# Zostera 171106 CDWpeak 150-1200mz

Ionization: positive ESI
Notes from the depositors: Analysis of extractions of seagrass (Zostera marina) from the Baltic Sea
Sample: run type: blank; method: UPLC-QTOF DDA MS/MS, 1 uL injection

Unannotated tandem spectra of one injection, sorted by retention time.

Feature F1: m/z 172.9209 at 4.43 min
S >33% | 158.002
W <8% | 151.035, 154.970, 155.089, 155.976, 156.077, 158.959, 159.106, 163.847

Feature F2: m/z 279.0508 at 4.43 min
S >33% | 199.998, 201.051, 238.976, 240.979
M 8-33% | 237.112, 261.143

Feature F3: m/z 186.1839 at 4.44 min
S >33% | 151.971, 165.081, 169.091, 170.042, 186.186

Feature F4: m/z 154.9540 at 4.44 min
S >33% | 154.990
M 8-33% | 154.166, 155.072, 155.092, 155.127
W <8% | 153.998, 154.058, 154.074, 155.064, 155.159

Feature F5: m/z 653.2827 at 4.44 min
S >33% | 228.179, 362.783, 507.159, 565.283, 579.306, 592.363, 607.343, 608.315, 608.343, 634.321

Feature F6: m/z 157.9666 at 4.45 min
S >33% | 158.097
M 8-33% | 157.999, 158.005
W <8% | 157.049, 157.056, 157.088, 157.103, 158.060, 158.151, 158.159

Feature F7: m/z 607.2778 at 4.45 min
S >33% | 328.206, 353.729, 371.930, 420.259, 427.249, 467.191, 535.275, 582.310, 593.309, 594.972

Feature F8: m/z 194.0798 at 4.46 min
S >33% | 154.966, 154.990, 155.967, 155.978
M 8-33% | 151.951, 152.964, 152.978, 153.030, 153.951, 153.961

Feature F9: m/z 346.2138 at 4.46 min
S >33% | 227.150, 227.159, 265.047, 267.096, 273.175
M 8-33% | 175.078, 263.057, 305.099, 305.133, 307.124

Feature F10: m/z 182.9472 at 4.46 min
S >33% | 150.141, 153.006, 155.085, 165.054, 165.923, 167.139, 177.123

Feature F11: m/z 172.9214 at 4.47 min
S >33% | 158.003
M 8-33% | 159.103
W <8% | 152.048, 154.966, 155.073, 165.164, 168.952

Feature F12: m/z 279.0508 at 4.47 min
S >33% | 195.911, 200.001, 201.045
M 8-33% | 200.012, 221.092, 238.979, 239.094, 240.978, 241.890, 261.153

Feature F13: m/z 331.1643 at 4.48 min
S >33% | 210.828, 213.143, 215.130, 219.130, 224.051, 248.866, 250.023, 273.089, 291.117, 331.163

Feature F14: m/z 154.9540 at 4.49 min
S >33% | 154.990
M 8-33% | 153.999, 154.128, 155.108
W <8% | 154.063, 154.157, 155.066, 155.079, 155.096, 155.119

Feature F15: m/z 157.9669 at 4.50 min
S >33% | 152.974, 153.068, 154.069

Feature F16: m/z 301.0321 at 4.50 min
S >33% | 211.064, 217.862, 219.991, 243.082, 258.885
M 8-33% | 198.144, 213.063, 218.872, 222.856, 256.117

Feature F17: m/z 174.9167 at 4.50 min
S >33% | 158.002
M 8-33% | 158.011
W <8% | 154.050, 154.061, 155.086, 158.056, 159.102, 161.047, 161.062

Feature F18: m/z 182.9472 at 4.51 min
S >33% | 162.069, 163.085, 165.056, 165.103, 178.992

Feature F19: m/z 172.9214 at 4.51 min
S >33% | 158.000, 158.008
M 8-33% | 154.065
W <8% | 152.043, 153.067, 154.093, 155.107, 159.001, 168.802

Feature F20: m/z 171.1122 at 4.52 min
S >33% | 154.057, 155.972, 155.983, 156.972
M 8-33% | 151.062, 154.975, 155.108, 159.064, 162.115

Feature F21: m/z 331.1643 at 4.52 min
S >33% | 213.151, 244.048, 245.127, 254.871, 274.984, 276.114, 289.128, 291.121, 293.032, 293.068

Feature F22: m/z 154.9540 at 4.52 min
S >33% | 154.164, 154.992, 155.105
M 8-33% | 153.998, 154.072, 154.153, 154.977, 155.084, 155.127
W <8% | 155.048

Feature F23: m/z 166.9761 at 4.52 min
S >33% | 155.973
M 8-33% | 151.006, 153.978, 155.108
W <8% | 151.993

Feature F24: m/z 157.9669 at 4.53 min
S >33% | 158.001, 158.095
M 8-33% | 158.154
W <8% | 157.002, 157.024, 157.055, 157.063, 157.091, 157.104, 158.059

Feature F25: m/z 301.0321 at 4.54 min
S >33% | 150.018, 173.119, 222.038, 227.094, 243.085, 256.108, 259.062, 261.866, 282.274, 286.233

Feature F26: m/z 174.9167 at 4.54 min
S >33% | 158.002
M 8-33% | 154.063
W <8% | 155.086, 155.906, 158.097, 158.800, 158.971, 164.047

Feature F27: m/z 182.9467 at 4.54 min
S >33% | 152.970, 155.093, 157.041, 159.971, 163.043, 164.045

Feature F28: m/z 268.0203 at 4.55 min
S >33% | 227.036
M 8-33% | 228.042
W <8% | 189.978, 225.023, 226.036

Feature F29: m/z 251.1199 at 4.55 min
S >33% | 211.064
M 8-33% | 173.042, 209.014, 211.004
W <8% | 169.098, 191.130, 211.153, 213.021, 213.143, 233.149

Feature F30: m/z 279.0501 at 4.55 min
S >33% | 195.910, 200.001, 201.046
M 8-33% | 195.090, 196.086, 237.110, 238.039, 238.974, 239.038, 241.090

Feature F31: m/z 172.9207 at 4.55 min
S >33% | 157.999, 158.010
M 8-33% | 154.993, 155.083, 158.097
W <8% | 152.042, 154.097, 155.977, 160.107, 167.983

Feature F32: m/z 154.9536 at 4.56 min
S >33% | 154.990
M 8-33% | 154.073, 155.082, 155.125
W <8% | 153.995, 154.006, 154.133, 154.157, 155.090, 155.106

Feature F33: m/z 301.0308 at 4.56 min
S >33% | 185.121, 211.058, 217.861, 219.945, 260.070, 262.007, 262.862, 263.082, 286.245, 287.258

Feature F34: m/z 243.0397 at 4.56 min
S >33% | 160.959, 183.017, 201.979, 203.044, 204.128, 208.166, 213.071, 225.020, 225.069, 229.957

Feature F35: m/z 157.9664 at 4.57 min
S >33% | 158.002, 158.096
M 8-33% | 158.156
W <8% | 157.006, 157.058, 157.083, 157.090, 157.103, 158.026, 158.135

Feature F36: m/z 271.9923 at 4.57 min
S >33% | 189.968, 189.977, 190.942, 191.967, 192.974, 193.924, 233.046, 234.149, 243.075, 255.084

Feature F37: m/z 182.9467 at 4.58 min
S >33% | 151.074, 157.104, 165.053, 166.076

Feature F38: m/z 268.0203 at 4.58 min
S >33% | 227.037
M 8-33% | 228.040
W <8% | 189.970, 209.028, 211.060, 226.021, 226.042, 226.080, 229.036

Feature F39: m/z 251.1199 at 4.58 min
S >33% | 211.061, 211.071
M 8-33% | 195.054, 195.092, 209.095, 209.988, 212.064, 212.152, 213.992, 248.208

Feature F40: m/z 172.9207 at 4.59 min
S >33% | 158.003
M 8-33% | 158.960
W <8% | 152.043, 153.043, 159.001, 159.009, 169.141

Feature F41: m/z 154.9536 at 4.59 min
S >33% | 154.990
M 8-33% | 153.998, 154.019, 154.122, 154.156, 155.070, 155.081
W <8% | 154.053, 155.124, 155.154

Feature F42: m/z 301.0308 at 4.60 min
S >33% | 178.111, 182.006, 211.062, 217.860, 219.940, 221.029, 243.072, 259.056, 262.007, 262.855

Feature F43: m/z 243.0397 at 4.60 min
S >33% | 154.997, 163.962, 198.133, 200.990, 204.045, 204.086, 204.954, 205.081, 207.139, 228.199

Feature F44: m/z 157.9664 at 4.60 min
S >33% | 155.107, 156.081

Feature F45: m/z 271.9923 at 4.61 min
S >33% | 189.972
M 8-33% | 190.946, 191.965, 191.973, 193.906, 196.114, 230.996, 234.147, 235.040, 237.084

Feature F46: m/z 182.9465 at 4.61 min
S >33% | 165.094, 167.038, 169.121, 169.138, 171.107

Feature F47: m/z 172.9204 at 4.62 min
S >33% | 158.002
M 8-33% | 158.010
W <8% | 149.988, 154.992, 156.036, 157.094, 159.108, 159.116

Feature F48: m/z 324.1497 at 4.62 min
S >33% | 241.074, 265.123, 285.102
M 8-33% | 241.051, 242.076, 243.037, 266.883, 284.103, 285.155, 324.147

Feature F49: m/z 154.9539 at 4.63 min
S >33% | 154.990
M 8-33% | 153.992, 154.002, 154.073, 154.163, 154.966, 155.086, 155.105, 155.113, 155.150

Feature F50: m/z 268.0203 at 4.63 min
S >33% | 189.971, 227.033, 228.044
M 8-33% | 207.993, 225.027, 226.047, 227.042, 227.058, 228.032, 231.078

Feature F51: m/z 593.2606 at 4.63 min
S >33% | 244.016, 369.108, 436.186, 448.932, 486.410, 497.183, 512.052, 517.008, 548.321, 585.306

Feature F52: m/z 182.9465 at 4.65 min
S >33% | 151.071, 153.966, 155.083, 156.100, 167.009, 167.183, 178.984

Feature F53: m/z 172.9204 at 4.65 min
S >33% | 158.001
M 8-33% | 159.004
W <8% | 154.030, 155.983, 155.990, 156.097, 158.076, 158.124, 159.070, 170.838

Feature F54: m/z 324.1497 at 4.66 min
S >33% | 285.091, 285.102, 285.171, 286.108
M 8-33% | 243.028, 265.085, 266.877, 284.114, 284.290, 285.149

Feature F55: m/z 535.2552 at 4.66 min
S >33% | 173.054, 275.205, 347.915, 365.156, 369.086, 412.879, 421.110, 424.954, 486.260, 518.369

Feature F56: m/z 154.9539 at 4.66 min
S >33% | 154.992
M 8-33% | 153.993, 154.117, 154.984, 155.076, 155.088, 155.112, 155.124
W <8% | 155.031, 155.156

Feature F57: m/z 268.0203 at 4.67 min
S >33% | 189.969, 189.979, 227.034
M 8-33% | 185.014, 227.046, 229.063, 229.101, 230.035, 250.157, 251.202

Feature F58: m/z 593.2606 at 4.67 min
S >33% | 156.073, 208.098, 227.094, 357.884, 373.219, 480.893, 508.237, 519.195, 567.137, 577.328

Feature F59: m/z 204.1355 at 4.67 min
S >33% | 165.990, 166.956, 167.010, 204.133
M 8-33% | 154.042, 160.090, 163.004, 163.020, 166.946, 167.018

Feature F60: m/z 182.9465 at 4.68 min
S >33% | 155.094
M 8-33% | 149.968, 155.082, 162.103, 167.010, 169.162, 178.985

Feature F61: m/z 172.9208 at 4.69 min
S >33% | 158.000, 158.009
M 8-33% | 155.102, 158.102, 170.888
W <8% | 154.053, 154.968, 157.105, 158.112, 169.168

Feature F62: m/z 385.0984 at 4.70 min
S >33% | 201.074, 203.155, 213.077, 281.095, 281.108, 282.102, 285.102, 299.114, 304.044, 347.229

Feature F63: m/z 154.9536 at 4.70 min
S >33% | 154.989
M 8-33% | 153.999, 155.112, 155.127
W <8% | 154.121, 154.135, 154.969, 155.054, 155.073, 155.087

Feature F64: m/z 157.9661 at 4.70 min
S >33% | 155.098

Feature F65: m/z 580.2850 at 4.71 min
S >33% | 184.064, 184.086, 255.155, 301.071, 362.180, 395.970, 433.274, 467.967, 480.085, 498.039

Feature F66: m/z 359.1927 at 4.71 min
S >33% | 241.180
M 8-33% | 227.162, 242.184, 243.189
W <8% | 185.121, 256.222, 277.155, 301.129, 325.159, 343.180

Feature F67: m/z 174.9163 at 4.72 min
S >33% | 158.002
W <8% | 150.089, 151.031, 154.053, 155.094, 156.959, 159.002, 159.081, 162.069, 162.169

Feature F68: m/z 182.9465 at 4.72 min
S >33% | 153.090, 155.038, 164.047

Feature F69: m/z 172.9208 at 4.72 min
S >33% | 158.004
W <8% | 153.025, 154.068, 154.989, 155.011, 157.115

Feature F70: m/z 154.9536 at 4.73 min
S >33% | 154.990
M 8-33% | 153.999, 154.069, 154.081, 154.131, 155.070, 155.084, 155.113, 155.126, 155.149

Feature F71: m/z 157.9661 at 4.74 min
S >33% | 150.108, 154.994

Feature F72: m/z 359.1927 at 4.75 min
S >33% | 241.180
M 8-33% | 242.188
W <8% | 210.965, 227.916, 239.773, 256.230, 260.933, 281.058, 282.210, 331.202

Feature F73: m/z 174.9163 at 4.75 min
S >33% | 158.003
W <8% | 153.048, 155.959, 157.974, 158.957, 160.106, 161.064

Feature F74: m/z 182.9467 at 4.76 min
S >33% | 159.970, 169.086, 169.934

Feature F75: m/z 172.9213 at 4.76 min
S >33% | 158.003
M 8-33% | 158.962, 159.106, 160.107
W <8% | 153.049, 153.979, 156.052, 157.106

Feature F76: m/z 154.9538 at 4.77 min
S >33% | 154.988
M 8-33% | 154.067, 154.153, 155.150
W <8% | 154.078, 154.127, 155.068, 155.078, 155.120, 155.127

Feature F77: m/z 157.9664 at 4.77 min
S >33% | 155.099

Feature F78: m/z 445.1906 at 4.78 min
S >33% | 319.144
M 8-33% | 197.141, 276.913, 280.106, 281.113, 316.142, 319.117, 346.817, 356.271, 427.238

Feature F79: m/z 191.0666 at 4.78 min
S >33% | 151.033, 151.040, 151.952, 151.978, 153.955
M 8-33% | 150.928, 152.964, 152.976, 153.965, 154.004

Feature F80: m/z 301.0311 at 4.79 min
S >33% | 217.858, 222.028, 225.188, 245.099
M 8-33% | 172.865, 214.029, 223.064, 262.033, 285.192, 286.236

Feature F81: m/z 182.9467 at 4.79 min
S >33% | 150.126, 151.076, 155.086, 167.141, 167.150

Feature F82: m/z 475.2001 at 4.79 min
S >33% | 185.082, 265.102, 268.124, 280.246, 303.195, 344.267, 394.111, 399.940, 456.234, 459.250

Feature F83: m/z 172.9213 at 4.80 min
S >33% | 158.003
M 8-33% | 153.052, 157.091
W <8% | 154.068, 154.085, 156.052, 158.024, 158.961, 159.104

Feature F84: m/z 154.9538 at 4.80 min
S >33% | 154.990
M 8-33% | 153.998, 154.089, 154.119, 155.074, 155.112, 155.125
W <8% | 154.078, 155.104, 155.157

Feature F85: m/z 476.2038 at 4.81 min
S >33% | 215.130, 315.121, 330.171, 391.262
M 8-33% | 315.151, 339.663, 395.115, 399.047, 439.059, 457.270

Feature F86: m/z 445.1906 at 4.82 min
S >33% | 237.048, 318.794, 366.195, 367.923
M 8-33% | 204.030, 268.086, 290.154, 319.140, 370.148, 386.837

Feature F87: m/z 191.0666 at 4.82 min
S >33% | 151.035, 151.978
M 8-33% | 151.947, 151.987, 152.037, 152.961, 153.016, 153.961, 153.975, 172.032

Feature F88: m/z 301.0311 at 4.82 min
S >33% | 201.892, 204.947, 215.876, 217.853, 217.865, 219.943, 245.096, 258.889, 283.092, 286.207

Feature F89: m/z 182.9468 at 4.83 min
S >33% | 153.091, 154.966, 155.098, 165.127, 169.988

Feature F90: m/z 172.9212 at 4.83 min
S >33% | 158.003
M 8-33% | 158.101, 158.963
W <8% | 151.108, 152.065, 153.083, 158.939, 159.003, 168.111, 172.923

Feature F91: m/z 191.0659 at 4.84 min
S >33% | 151.036, 151.979
M 8-33% | 149.966, 150.976, 151.946, 152.954, 152.962, 153.016, 153.032, 153.950

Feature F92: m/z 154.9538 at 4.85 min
S >33% | 154.989
M 8-33% | 153.993, 154.003, 154.156, 155.107, 155.133, 155.147
W <8% | 154.018, 154.082, 155.044

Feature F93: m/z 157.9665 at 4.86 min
S >33% | 158.003, 158.097
M 8-33% | 157.100, 158.152
W <8% | 157.048, 157.068, 157.085, 157.129, 158.173

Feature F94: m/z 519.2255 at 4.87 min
S >33% | 215.122, 237.148, 259.152, 286.133, 386.768, 414.023, 429.233, 438.444, 469.241, 501.272

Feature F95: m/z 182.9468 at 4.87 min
S >33% | 154.114, 159.969, 161.067, 162.055, 166.057, 166.079, 168.981, 171.109

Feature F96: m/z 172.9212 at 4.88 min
S >33% | 158.000
M 8-33% | 153.034, 153.048
W <8% | 154.065, 154.965, 159.006, 159.080

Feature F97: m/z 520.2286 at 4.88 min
S >33% | 215.129, 215.941, 247.237, 295.886, 369.744, 438.172, 449.749, 484.105, 502.275, 505.254

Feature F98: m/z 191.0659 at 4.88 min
S >33% | 151.035, 151.980, 152.963
M 8-33% | 151.947, 152.956, 152.978, 153.010, 153.952, 153.980, 175.136

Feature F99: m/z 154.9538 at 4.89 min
S >33% | 154.989, 155.105
M 8-33% | 154.160, 155.086, 155.127
W <8% | 153.994, 154.080, 155.051, 155.067, 155.074

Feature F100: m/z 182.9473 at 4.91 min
S >33% | 164.146, 165.052, 165.983, 167.014, 174.020, 175.029
